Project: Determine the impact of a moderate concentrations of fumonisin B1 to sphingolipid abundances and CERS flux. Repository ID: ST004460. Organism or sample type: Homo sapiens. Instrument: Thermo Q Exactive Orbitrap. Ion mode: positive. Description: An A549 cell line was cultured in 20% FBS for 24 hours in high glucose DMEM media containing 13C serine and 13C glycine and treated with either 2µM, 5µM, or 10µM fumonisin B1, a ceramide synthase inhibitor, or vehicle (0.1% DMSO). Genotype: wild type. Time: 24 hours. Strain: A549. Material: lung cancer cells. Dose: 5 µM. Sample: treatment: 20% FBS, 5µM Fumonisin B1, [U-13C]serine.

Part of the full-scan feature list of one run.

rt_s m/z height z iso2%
279 410.239 2.0e5 - -
280 330.191 1.4e5 - -
281 228.196 1.5e5 - -
282 390.249 3.8e5 1 -
282 257.175 2.4e5 - -
282 271.154 2.0e5 - -
283 490.301 2.6e5 - -
285 452.250 1.2e6 1 -
285 341.232 4.2e5 1 -
285 341.157 3.4e5 1 -
285 304.212 3.3e5 1 -
285 378.249 3.1e5 1 -
285 434.275 3.0e5 - -
285 358.259 2.2e5 1 -
285 430.244 2.1e5 1 -
285 457.205 1.6e5 1 -
286 336.202 1.2e6 1 -
286 369.227 1.9e5 - -
286 315.159 2.2e5 1 -
287 329.175 7.4e5 1 -
287 450.270 4.2e5 1 -
287 346.259 1.7e5 - -
288 329.196 2.1e5 - -
289 446.275 1.6e5 1 -
289 334.223 2.5e5 - -
290 304.176 1.7e5 - -
290 386.254 1.7e5 - -
292 432.260 6.0e5 1 -
293 376.260 9.5e5 1 -
293 534.327 2.2e5 - -
293 398.242 1.8e5 - -
294 279.193 3.4e5 1 -
294 257.211 2.9e5 - -
294 299.258 1.6e5 - -
295 335.243 2.7e5 - -
295 313.199 2.2e5 - -
295 343.248 2.1e5 1 -
295 460.291 3.1e5 - -
295 291.217 2.1e5 - -
296 357.225 5.1e5 - -
296 388.270 1.6e5 1 -
296 383.168 9.2e5 1 -
296 493.335 6.5e5 1 -
296 308.243 4.3e5 - -
296 360.238 4.2e5 1 -
296 399.142 4.1e5 1 -
296 515.349 3.0e5 2 -
296 379.269 1.8e5 - -
296 365.230 1.6e5 - -
297 316.212 1.7e5 - -
298 516.209 7.7e5 - -
299 464.286 1.4e5 - -
299 449.309 1.9e6 2 -
299 471.322 1.3e6 2 -
299 401.251 8.7e5 1 -
299 320.207 4.8e5 - -
299 493.837 3.3e5 - -
299 306.290 2.2e5 - -
299 429.774 2.1e5 - -
299 517.212 1.9e5 - -
299 599.338 1.5e5 - -
300 352.269 1.6e6 1 -
300 748.506 6.5e5 - -
300 374.756 2.4e5 2 -
300 407.760 2.4e5 - -
300 363.734 2.3e5 - -
300 451.787 1.6e5 2 -
300 709.435 1.5e5 - -
300 490.308 1.5e5 - -
301 530.380 2.6e5 - -
301 271.190 2.3e5 - -
301 396.769 1.7e5 2 -
302 405.784 1.1e6 - -
302 361.256 6.6e5 2 -
302 385.747 3.3e5 2 -
302 508.312 1.5e5 - -
302 445.277 1.0e6 - -
302 489.304 8.5e5 - -
302 397.299 7.6e5 - -
302 533.330 7.1e5 - -
302 577.356 5.8e5 1 -
302 621.382 4.2e5 1 -
302 434.239 3.7e5 1 -
302 665.409 3.0e5 1 -
302 505.277 3.0e5 1 -
302 549.304 2.8e5 1 -
302 461.251 2.5e5 1 -
302 345.191 2.1e5 - -
302 637.356 1.8e5 - -
302 362.254 1.6e5 - -
302 478.301 1.5e5 - -
303 593.330 2.0e5 - -
303 311.222 1.9e5 1 -
303 402.285 1.7e5 - -
304 325.237 2.9e5 1 -
304 446.281 1.6e5 - -
306 318.228 1.5e5 - -
307 296.222 1.7e5 - -
307 225.061 2.2e5 - -
307 532.312 1.6e5 - -
